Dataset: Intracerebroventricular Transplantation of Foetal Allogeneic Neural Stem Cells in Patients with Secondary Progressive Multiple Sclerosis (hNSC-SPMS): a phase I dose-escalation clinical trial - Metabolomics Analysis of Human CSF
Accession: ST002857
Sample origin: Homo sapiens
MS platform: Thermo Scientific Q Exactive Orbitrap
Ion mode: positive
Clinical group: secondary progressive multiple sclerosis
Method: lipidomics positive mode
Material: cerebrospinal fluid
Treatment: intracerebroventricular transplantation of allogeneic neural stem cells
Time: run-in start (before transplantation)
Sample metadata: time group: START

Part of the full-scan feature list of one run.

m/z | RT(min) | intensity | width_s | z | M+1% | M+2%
253.129 | 0.11 | 1.1e4 | 5 | - | - | -
236.998 | 0.17 | 2.4e5 | 7 | - | - | -
248.999 | 0.19 | 2.6e5 | 10 | - | - | -
171.149 | 0.19 | 2.3e5 | 9 | - | - | -
204.123 | 0.19 | 1.8e5 | 7 | - | - | -
426.793 | 0.19 | 1.6e5 | 7 | - | - | -
460.820 | 0.21 | 2.6e5 | 11 | - | - | -
487.109 | 0.21 | 2.6e5 | 24 | - | - | -
318.861 | 0.21 | 2.6e5 | 11 | - | - | -
294.816 | 0.21 | 2.5e5 | 11 | - | - | -
320.858 | 0.21 | 2.2e5 | 11 | - | - | -
438.971 | 0.21 | 2.1e5 | 12 | - | - | -
478.703 | 0.21 | 1.6e5 | 6 | - | - | -
217.105 | 0.21 | 1.6e5 | 48 | - | - | -
504.744 | 0.21 | 1.6e5 | 7 | - | - | -
298.810 | 0.21 | 1.5e5 | 7 | - | - | -
434.779 | 0.21 | 1.5e5 | 7 | - | - | -
444.788 | 0.24 | 2.7e5 | 12 | - | - | -
584.750 | 0.24 | 2.6e5 | 11 | - | - | -
524.794 | 0.24 | 2.5e5 | 12 | - | - | -
502.747 | 0.24 | 2.5e5 | 11 | - | - | -
380.813 | 0.24 | 2.4e5 | 10 | - | - | -
442.791 | 0.24 | 2.2e5 | 11 | - | - | -
470.689 | 0.24 | 2.1e5 | 7 | - | - | -
642.708 | 0.24 | 1.8e5 | 7 | - | - | -
586.747 | 0.24 | 1.7e5 | 9 | - | - | -
404.858 | 0.24 | 1.6e5 | 11 | - | - | -
306.824 | 0.24 | 1.6e5 | 11 | - | - | -
624.851 | 0.24 | 1.5e5 | 9 | - | - | -
450.665 | 0.26 | 2.2e5 | 7 | - | - | -
690.570 | 0.26 | 1.9e5 | 7 | - | - | -
566.582 | 0.26 | 1.8e5 | 7 | - | - | -
714.614 | 0.28 | 2.7e5 | 6 | - | - | -
276.962 | 0.28 | 2.5e5 | 10 | - | - | -
250.920 | 0.28 | 2.4e5 | 7 | - | - | -
688.573 | 0.28 | 2.4e5 | 7 | - | - | -
308.879 | 0.28 | 2.3e5 | 9 | - | - | -
412.756 | 0.28 | 2.3e5 | 9 | - | - | -
568.661 | 0.28 | 2.2e5 | 7 | - | - | -
646.786 | 0.28 | 2.1e5 | 7 | - | - | -
562.588 | 0.28 | 2.0e5 | 7 | - | - | -
772.571 | 0.28 | 2.0e5 | 7 | - | - | -
650.665 | 0.28 | 2.0e5 | 7 | - | - | -
494.760 | 0.28 | 1.9e5 | 7 | - | - | -
472.885 | 0.28 | 1.8e5 | 9 | - | - | -
852.579 | 0.28 | 1.7e5 | 6 | - | - | -
516.807 | 0.28 | 1.5e5 | 7 | - | - | -
496.929 | 0.30 | 2.7e5 | 9 | - | - | -
704.744 | 0.30 | 2.5e5 | 7 | - | - | -
922.715 | 0.30 | 2.5e5 | 7 | - | - | -
518.804 | 0.30 | 2.5e5 | 9 | - | - | -
434.804 | 0.30 | 2.4e5 | 7 | - | - | -
506.825 | 0.30 | 2.4e5 | 11 | - | - | -
331.003 | 0.30 | 2.3e5 | 30 | - | - | -
890.798 | 0.30 | 2.2e5 | 9 | - | - | -
970.803 | 0.30 | 2.2e5 | 9 | - | - | -
946.759 | 0.30 | 2.1e5 | 9 | - | - | -
540.851 | 0.30 | 2.1e5 | 10 | - | - | -
306.906 | 0.30 | 2.0e5 | 9 | - | - | -
576.762 | 0.30 | 2.0e5 | 7 | - | - | -
924.712 | 0.30 | 1.9e5 | 7 | - | - | -
376.845 | 0.30 | 1.8e5 | 7 | - | - | -
666.753 | 0.30 | 1.7e5 | 10 | - | - | -
332.923 | 0.30 | 1.7e5 | 9 | - | - | -
658.764 | 0.30 | 1.6e5 | 5 | - | - | -
588.828 | 0.30 | 1.6e5 | 7 | - | - | -
948.756 | 0.30 | 1.6e5 | 7 | - | - | -
378.842 | 0.30 | 1.6e5 | 9 | - | - | -
862.759 | 0.30 | 1.5e5 | 7 | - | - | -
296.839 | 0.30 | 1.5e5 | 6 | - | - | -
598.810 | 0.30 | 1.4e5 | 7 | - | - | -
458.868 | 0.30 | 1.3e5 | 7 | - | - | -
222.972 | 0.30 | 1.3e5 | 6 | - | - | -
912.845 | 0.32 | 2.7e5 | 10 | - | - | -
832.839 | 0.32 | 2.6e5 | 10 | - | - | -
542.848 | 0.32 | 2.3e5 | 11 | - | - | -
774.881 | 0.32 | 2.3e5 | 9 | - | - | -
154.059 | 0.32 | 2.3e5 | 10 | - | - | -
910.848 | 0.32 | 2.2e5 | 9 | - | - | -
886.804 | 0.32 | 2.1e5 | 9 | - | - | -
520.974 | 0.32 | 2.0e5 | 11 | - | - | -
187.058 | 0.32 | 1.7e5 | 7 | - | - | -
748.757 | 0.32 | 1.7e5 | 10 | - | - | -
165.014 | 0.32 | 1.6e5 | 11 | - | - | -
482.913 | 0.32 | 1.6e5 | 10 | - | - | -
564.896 | 0.34 | 2.7e5 | 12 | - | - | -
690.798 | 0.34 | 2.6e5 | 11 | - | - | -
606.797 | 0.34 | 2.5e5 | 11 | - | - | -
389.041 | 0.34 | 2.4e5 | 11 | - | - | -
688.800 | 0.34 | 2.3e5 | 10 | - | - | -
355.082 | 0.34 | 2.2e5 | 7 | - | - | -
634.919 | 0.34 | 2.0e5 | 10 | - | - | -
484.864 | 0.34 | 1.8e5 | 10 | - | - | -
342.931 | 0.34 | 1.6e5 | 5 | - | - | -
413.005 | 0.34 | 1.3e5 | 9 | - | - | -
694.985 | 0.36 | 2.6e5 | 9 | - | - | -
670.940 | 0.36 | 2.6e5 | 5 | - | - | -
384.832 | 0.36 | 2.5e5 | 12 | - | - | -
762.931 | 0.36 | 2.5e5 | 5 | - | - | -
426.931 | 0.36 | 2.5e5 | 6 | - | - | -
616.992 | 0.36 | 2.3e5 | 5 | - | - | -
555.000 | 0.36 | 2.2e5 | 5 | - | - | -
395.028 | 0.36 | 2.1e5 | 6 | - | - | -
627.021 | 0.36 | 2.1e5 | 5 | - | - | -
566.893 | 0.36 | 2.0e5 | 11 | - | - | -
698.994 | 0.36 | 2.0e5 | 5 | - | - | -
530.956 | 0.36 | 2.0e5 | 6 | - | - | -
386.829 | 0.36 | 1.8e5 | 12 | - | - | -
452.986 | 0.36 | 1.8e5 | 5 | - | - | -
590.938 | 0.36 | 1.6e5 | 6 | - | - | -
844.935 | 0.36 | 1.6e5 | 5 | - | - | -
149.019 | 0.36 | 1.3e5 | 15 | - | - | -
244.871 | 0.36 | 1.3e5 | 6 | - | - | -
726.935 | 0.38 | 2.7e5 | 6 | - | - | -
578.961 | 0.38 | 2.7e5 | 5 | - | - | -
390.936 | 0.38 | 2.7e5 | 5 | - | - | -
368.946 | 0.38 | 2.6e5 | 12 | - | - | -
554.917 | 0.38 | 2.5e5 | 5 | - | - | -
500.992 | 0.38 | 2.4e5 | 7 | - | - | -
612.901 | 0.38 | 2.3e5 | 5 | - | - | -
784.895 | 0.38 | 2.3e5 | 5 | - | - | -
582.995 | 0.38 | 2.2e5 | 7 | - | - | -
948.983 | 0.38 | 2.2e5 | 10 | - | - | -
418.988 | 0.38 | 2.1e5 | 9 | - | - | -
366.866 | 0.38 | 2.0e5 | 4 | - | - | -
805.042 | 0.38 | 2.0e5 | 9 | - | - | -
530.873 | 0.38 | 2.0e5 | 5 | - | - | -
664.997 | 0.38 | 1.9e5 | 7 | - | - | -
286.860 | 0.38 | 1.9e5 | 5 | - | - | -
184.977 | 0.38 | 1.8e5 | 6 | - | - | -
399.177 | 0.38 | 1.7e5 | 9 | - | - | -
636.945 | 0.38 | 1.6e5 | 6 | - | - | -
434.835 | 0.38 | 1.5e5 | 4 | - | - | -
423.214 | 0.38 | 1.5e5 | 7 | - | - | -
866.897 | 0.38 | 1.3e5 | 4 | - | - | -
381.167 | 0.38 | 1.2e5 | 6 | - | - | -
341.033 | 0.40 | 1.9e5 | 5 | - | - | -
808.938 | 0.40 | 1.6e5 | 7 | - | - | -
304.962 | 0.40 | 1.0e5 | 6 | - | - | -
250.177 | 0.42 | 2.1e5 | 18 | - | - | -
441.224 | 0.42 | 1.8e5 | 10 | - | - | -
287.017 | 0.42 | 1.3e5 | 6 | - | - | -
352.968 | 0.42 | 1.1e5 | 7 | - | - | -
650.124 | 0.42 | 6.3e4 | 13 | - | - | -
501.086 | 0.44 | 2.6e5 | 23 | 1 | 37 | 33
175.119 | 0.44 | 1.5e5 | 18 | - | - | -
286.996 | 0.44 | 1.1e5 | 41 | - | - | -
236.998 | 0.44 | 8.9e4 | 7 | - | - | -
282.203 | 0.44 | 8.1e4 | 5 | - | - | -
651.121 | 0.44 | 5.2e4 | 11 | - | - | -
335.125 | 0.44 | 4.5e4 | 18 | - | - | -
532.951 | 0.44 | 4.4e4 | 27 | - | - | -
858.991 | 0.44 | 3.9e4 | 6 | - | - | -
413.090 | 0.46 | 4.7e4 | 8 | - | - | -
762.983 | 0.46 | 4.3e4 | 14 | - | - | -
220.971 | 0.46 | 3.3e4 | 14 | - | - | -
295.117 | 0.48 | 2.1e5 | 5 | - | - | -
397.201 | 0.48 | 1.9e5 | 5 | 1 | 27 | -
476.274 | 0.48 | 1.7e5 | 8 | - | - | -
135.080 | 0.48 | 1.3e5 | 5 | - | - | -
672.995 | 0.48 | 9.7e4 | 15 | - | - | -
598.977 | 0.48 | 9.0e4 | 15 | - | - | -
680.979 | 0.48 | 6.8e4 | 13 | - | - | -
821.023 | 0.48 | 6.6e4 | 13 | - | - | -
516.974 | 0.48 | 6.0e4 | 22 | - | - | -
345.988 | 0.48 | 5.6e4 | 31 | - | - | -
903.026 | 0.48 | 4.9e4 | 9 | - | - | -
147.113 | 0.48 | 4.0e4 | 19 | - | - | -
165.001 | 0.48 | 3.5e4 | 28 | - | - | -
837.001 | 0.48 | 3.4e4 | 11 | - | - | -
556.995 | 0.48 | 3.1e4 | 9 | - | - | -
575.015 | 0.50 | 2.3e5 | 22 | 1 | 33 | -
657.018 | 0.50 | 1.9e5 | 18 | 1 | 34 | 16
590.993 | 0.50 | 1.6e5 | 17 | 1 | 16 | -
739.021 | 0.50 | 1.3e5 | 15 | 1 | 34 | -
529.291 | 0.50 | 7.8e4 | 6 | - | - | -
488.300 | 0.50 | 6.4e4 | 6 | - | - | -
427.068 | 0.50 | 5.8e4 | 17 | - | - | -
419.241 | 0.50 | 5.7e4 | 9 | - | - | -
614.953 | 0.50 | 5.0e4 | 15 | - | - | -
288.030 | 0.50 | 5.0e4 | 27 | - | - | -
490.280 | 0.50 | 4.8e4 | 8 | - | - | -
434.971 | 0.50 | 4.0e4 | 28 | - | - | -
696.956 | 0.50 | 4.0e4 | 13 | - | - | -
409.256 | 0.50 | 3.9e4 | 18 | - | - | -
297.006 | 0.50 | 3.8e4 | 13 | - | - | -
228.983 | 0.50 | 3.3e4 | 8 | - | - | -
466.980 | 0.50 | 2.7e4 | 17 | - | - | -
508.990 | 0.53 | 2.7e5 | 23 | - | - | -
206.027 | 0.53 | 1.0e5 | 46 | - | - | -
180.978 | 0.53 | 6.8e4 | 65 | - | - | -
198.989 | 0.53 | 6.0e4 | 44 | - | - | -
699.007 | 0.53 | 4.9e4 | 10 | - | - | -
304.008 | 0.53 | 4.1e4 | 35 | - | - | -
353.070 | 0.55 | 1.3e5 | 6 | - | - | -
754.998 | 0.55 | 6.1e4 | 15 | - | - | -
370.995 | 0.55 | 5.1e4 | 27 | - | - | -
617.005 | 0.55 | 4.0e4 | 13 | - | - | -
183.011 | 0.57 | 4.9e4 | 44 | - | - | -
451.002 | 0.57 | 3.1e4 | 28 | - | - | -
222.005 | 0.59 | 8.3e4 | 65 | - | - | -
241.036 | 0.59 | 6.3e4 | 64 | - | - | -
535.001 | 0.59 | 5.6e4 | 20 | - | - | -
509.994 | 0.59 | 3.6e4 | 22 | - | - | -
154.120 | 0.59 | 3.1e4 | 14 | - | - | -
140.104 | 0.59 | 1.9e4 | 6 | - | - | -
426.987 | 0.61 | 2.2e5 | 28 | 1 | 12 | -
415.052 | 0.61 | 4.9e4 | 9 | - | - | -
355.028 | 0.63 | 1.5e5 | 8 | - | - | -
415.127 | 0.63 | 1.0e5 | 13 | - | - | -
361.036 | 0.63 | 8.9e4 | 8 | - | - | -
415.151 | 0.63 | 5.1e4 | 5 | - | - | -
457.198 | 0.63 | 4.6e4 | 14 | - | - | -
435.055 | 0.63 | 4.5e4 | 5 | - | - | -
505.198 | 0.63 | 3.7e4 | 12 | - | - | -
225.160 | 0.63 | 2.2e4 | 13 | - | - | -
527.960 | 0.63 | 2.1e4 | 9 | - | - | -
417.124 | 0.63 | 1.9e4 | 5 | - | - | -
218.107 | 0.63 | 1.8e4 | 10 | - | - | -
442.961 | 0.63 | 1.8e4 | 8 | - | - | -
452.998 | 0.65 | 7.9e4 | 25 | - | - | -
360.958 | 0.65 | 5.4e4 | 36 | - | - | -
487.280 | 0.65 | 3.6e4 | 8 | - | - | -
173.078 | 0.65 | 3.2e4 | 41 | - | - | -
237.079 | 0.65 | 2.9e4 | 10 | - | - | -
277.176 | 0.65 | 2.5e4 | 39 | - | - | -
384.976 | 0.65 | 2.4e4 | 10 | - | - | -
309.206 | 0.68 | 2.0e5 | 5 | - | - | -
288.992 | 0.68 | 1.4e5 | 36 | - | - | -
345.046 | 0.68 | 1.3e5 | 8 | - | - | -
279.030 | 0.68 | 1.2e5 | 6 | - | - | -
339.042 | 0.68 | 9.1e4 | 8 | - | - | -
407.101 | 0.68 | 6.1e4 | 5 | - | - | -
286.037 | 0.68 | 5.9e4 | 6 | - | - | -
331.188 | 0.68 | 5.5e4 | 5 | - | - | -
287.034 | 0.68 | 5.4e4 | 8 | - | - | -
367.028 | 0.68 | 5.1e4 | 5 | - | - | -
345.059 | 0.68 | 5.0e4 | 5 | - | - | -
301.012 | 0.68 | 4.8e4 | 5 | - | - | -
367.041 | 0.68 | 4.7e4 | 6 | - | - | -
326.064 | 0.68 | 4.3e4 | 8 | - | - | -
361.024 | 0.70 | 4.9e4 | 9 | - | - | -
612.164 | 0.70 | 1.8e4 | 10 | - | - | -
362.957 | 0.72 | 3.8e4 | 40 | - | - | -
171.149 | 0.74 | 5.6e4 | 67 | - | - | -
221.117 | 0.74 | 3.1e4 | 5 | - | - | -
154.097 | 0.74 | 3.0e4 | 41 | - | - | -
206.175 | 0.74 | 2.7e4 | 32 | - | - | -
528.983 | 0.74 | 1.8e4 | 18 | - | - | -
333.118 | 0.76 | 2.6e5 | 6 | - | - | -
283.047 | 0.76 | 2.5e5 | 6 | - | - | -
271.048 | 0.76 | 2.3e5 | 9 | - | - | -
266.069 | 0.76 | 2.2e5 | 6 | - | - | -
284.121 | 0.76 | 2.1e5 | 8 | - | - | -
334.116 | 0.76 | 2.0e5 | 6 | - | - | -
397.083 | 0.76 | 1.9e5 | 6 | 1 | 42 | -
229.019 | 0.76 | 1.8e5 | 6 | - | - | -
249.057 | 0.76 | 1.8e5 | 9 | - | - | -
285.117 | 0.76 | 1.8e5 | 9 | - | - | -
329.126 | 0.76 | 1.8e5 | 9 | - | - | -
338.108 | 0.76 | 1.8e5 | 8 | 1 | 26 | -
331.105 | 0.76 | 1.7e5 | 8 | - | - | -
230.000 | 0.76 | 1.5e5 | 8 | - | - | -
209.011 | 0.76 | 1.4e5 | 6 | - | - | -
251.037 | 0.76 | 1.4e5 | 6 | - | - | -
137.719 | 0.76 | 1.4e5 | 6 | - | - | -
265.089 | 0.76 | 1.3e5 | 9 | - | - | -
230.981 | 0.76 | 1.3e5 | 5 | - | - | -
286.099 | 0.76 | 1.1e5 | 6 | - | - | -
359.119 | 0.76 | 1.1e5 | 6 | - | - | -
375.030 | 0.76 | 1.1e5 | 6 | - | - | -
302.057 | 0.76 | 1.1e5 | 8 | - | - | -
266.087 | 0.76 | 1.1e5 | 8 | - | - | -
252.035 | 0.76 | 1.1e5 | 6 | - | - | -
230.998 | 0.76 | 9.7e4 | 8 | - | - | -
210.991 | 0.76 | 8.9e4 | 8 | - | - | -
287.097 | 0.76 | 8.1e4 | 8 | - | - | -
253.016 | 0.76 | 7.6e4 | 10 | - | - | -
419.077 | 0.76 | 7.6e4 | 5 | - | - | -
253.996 | 0.76 | 7.0e4 | 6 | - | - | -
254.014 | 0.76 | 6.5e4 | 8 | - | - | -
288.078 | 0.76 | 6.4e4 | 8 | - | - | -
419.065 | 0.76 | 6.3e4 | 8 | - | - | -
208.031 | 0.76 | 6.1e4 | 8 | - | - | -
284.029 | 0.76 | 5.9e4 | 9 | - | - | -
192.979 | 0.76 | 5.2e4 | 10 | - | - | -
289.076 | 0.76 | 4.9e4 | 10 | - | - | -
441.047 | 0.76 | 4.8e4 | 5 | - | - | -
268.089 | 0.76 | 4.8e4 | 6 | - | - | -
270.068 | 0.76 | 4.7e4 | 11 | - | - | -
209.029 | 0.76 | 4.6e4 | 9 | - | - | -
308.117 | 0.76 | 3.6e4 | 5 | - | - | -
166.054 | 0.76 | 3.6e4 | 59 | - | - | -
271.065 | 0.76 | 3.4e4 | 5 | - | - | -
593.157 | 0.76 | 3.3e4 | 37 | - | - | -
435.042 | 0.76 | 2.9e4 | 6 | - | - | -
369.262 | 0.76 | 2.5e4 | 26 | - | - | -
568.191 | 0.78 | 5.6e4 | 62 | 1 | 57 | -
302.974 | 0.78 | 5.2e4 | 45 | - | - | -
670.242 | 0.78 | 2.8e4 | 24 | - | - | -
553.021 | 0.78 | 2.4e4 | 26 | - | - | -
158.972 | 0.78 | 2.3e4 | 6 | - | - | -
191.092 | 0.78 | 2.1e4 | 14 | - | - | -
185.059 | 0.78 | 1.8e4 | 22 | - | - | -
519.196 | 0.80 | 2.7e5 | 6 | 1 | 28 | -
446.253 | 0.80 | 2.6e5 | 9 | 1 | 26 | -
135.080 | 0.80 | 1.7e5 | 8 | - | - | -
488.300 | 0.80 | 1.6e5 | 8 | 1 | 41 | -
490.280 | 0.80 | 1.0e5 | 9 | - | - | -
529.291 | 0.80 | 9.1e4 | 10 | - | - | -
206.077 | 0.80 | 8.0e4 | 38 | - | - | -
133.065 | 0.80 | 4.9e4 | 5 | - | - | -
281.952 | 0.80 | 4.6e4 | 42 | - | - | -
277.107 | 0.80 | 3.7e4 | 5 | - | - | -
559.301 | 0.80 | 3.7e4 | 5 | - | - | -
543.306 | 0.80 | 3.3e4 | 5 | - | - | -
473.556 | 0.80 | 3.2e4 | 6 | - | - | -
472.981 | 0.80 | 2.9e4 | 6 | - | - | -
289.980 | 0.80 | 2.5e4 | 27 | - | - | -
295.117 | 0.82 | 2.5e5 | 8 | 1 | 17 | -
516.332 | 0.82 | 1.2e5 | 8 | 1 | 33 | -
455.253 | 0.82 | 1.2e5 | 5 | - | - | -
504.296 | 0.82 | 9.5e4 | 8 | - | - | -
222.055 | 0.82 | 5.3e4 | 60 | - | - | -
515.275 | 0.82 | 4.6e4 | 8 | - | - | -
143.036 | 0.82 | 3.2e4 | 32 | - | - | -
518.311 | 0.82 | 2.8e4 | 5 | - | - | -
384.976 | 0.82 | 2.8e4 | 13 | - | - | -
220.971 | 0.82 | 2.5e4 | 24 | - | - | -
218.175 | 0.82 | 1.9e4 | 26 | - | - | -
167.048 | 0.84 | 1.3e5 | 57 | - | - | -
404.993 | 0.84 | 6.6e4 | 51 | - | - | -
431.004 | 0.84 | 5.5e4 | 32 | - | - | -
513.006 | 0.84 | 3.2e4 | 30 | - | - | -
494.173 | 0.84 | 3.1e4 | 37 | - | - | -
371.315 | 0.84 | 3.0e4 | 33 | - | - | -
146.117 | 0.84 | 2.8e4 | 40 | - | - | -
446.981 | 0.84 | 2.6e4 | 17 | - | - | -
206.989 | 0.84 | 2.3e4 | 36 | - | - | -
307.063 | 0.84 | 2.3e4 | 22 | - | - | -
183.061 | 0.86 | 1.1e5 | 75 | - | - | -
170.117 | 0.86 | 8.3e4 | 162 | - | - | -
471.018 | 0.86 | 4.5e4 | 37 | - | - | -
391.012 | 0.86 | 2.4e4 | 21 | - | - | -
185.128 | 0.86 | 2.0e4 | 36 | - | - | -
142.035 | 0.89 | 1.9e5 | 65 | - | - | -
389.015 | 0.89 | 7.3e4 | 53 | - | - | -
486.995 | 0.89 | 4.3e4 | 39 | - | - | -
202.129 | 0.89 | 4.1e4 | 61 | - | - | -
160.045 | 0.89 | 3.9e4 | 37 | - | - | -
249.185 | 0.89 | 3.3e4 | 6 | - | - | -
144.032 | 0.89 | 3.2e4 | 36 | - | - | -
284.295 | 0.89 | 2.5e4 | 19 | - | - | -
568.999 | 0.89 | 2.4e4 | 32 | - | - | -
202.056 | 0.91 | 4.1e4 | 37 | - | - | -
158.049 | 0.91 | 3.9e4 | 37 | - | - | -
448.117 | 0.91 | 3.1e4 | 42 | - | - | -
483.154 | 0.91 | 2.2e4 | 36 | - | - | -
130.159 | 0.91 | 1.8e4 | 18 | - | - | -
249.008 | 0.91 | 1.7e4 | 9 | - | - | -
353.069 | 0.93 | 6.0e4 | 12 | - | - | -
335.125 | 0.93 | 5.3e4 | 18 | - | - | -
199.039 | 0.93 | 4.5e4 | 64 | - | - | -
443.253 | 0.93 | 3.3e4 | 9 | - | - | -
390.017 | 0.95 | 2.6e4 | 27 | - | - | -
363.156 | 0.95 | 2.4e4 | 17 | - | - | -
486.095 | 0.97 | 8.5e4 | 7 | - | - | -
489.224 | 0.97 | 3.0e4 | 16 | - | - | -
199.075 | 0.97 | 2.7e4 | 22 | - | - | -
457.198 | 0.97 | 2.7e4 | 12 | - | - | -
300.024 | 0.97 | 1.9e4 | 17 | - | - | -
158.012 | 0.99 | 1.1e5 | 42 | - | - | -
379.131 | 0.99 | 3.8e4 | 21 | - | - | -
204.090 | 0.99 | 3.7e4 | 37 | - | - | -
427.088 | 0.99 | 3.4e4 | 10 | - | - | -
397.141 | 0.99 | 3.3e4 | 17 | - | - | -
635.148 | 0.99 | 1.7e4 | 9 | - | - | -
442.228 | 0.99 | 1.7e4 | 9 | - | - | -
172.097 | 0.99 | 1.6e4 | 9 | - | - | -
179.076 | 1.02 | 4.9e4 | 36 | - | - | -
139.123 | 1.02 | 2.3e4 | 18 | - | - | -
381.167 | 1.02 | 2.1e4 | 13 | - | - | -
439.187 | 1.02 | 2.1e4 | 10 | - | - | -
218.033 | 1.02 | 1.9e4 | 17 | - | - | -
349.000 | 1.04 | 6.1e4 | 26 | - | - | -
182.032 | 1.04 | 2.8e4 | 33 | - | - | -
156.102 | 1.04 | 2.2e4 | 26 | - | - | -
182.066 | 1.04 | 1.9e4 | 17 | - | - | -
347.121 | 1.04 | 1.8e4 | 10 | - | - | -
154.120 | 1.04 | 1.7e4 | 17 | - | - | -
413.073 | 1.06 | 2.4e5 | 13 | 1 | 33 | 20
429.047 | 1.06 | 8.8e4 | 12 | 1 | 31 | 29
244.103 | 1.06 | 7.7e4 | 78 | - | - | -
399.250 | 1.06 | 4.7e4 | 5 | - | - | -
195.123 | 1.06 | 3.6e4 | 37 | - | - | -
375.077 | 1.06 | 2.4e4 | 9 | - | - | -
364.979 | 1.06 | 2.3e4 | 19 | - | - | -
195.054 | 1.06 | 2.0e4 | 14 | - | - | -
505.086 | 1.06 | 1.7e4 | 10 | - | - | -
211.169 | 1.06 | 1.5e4 | 12 | - | - | -
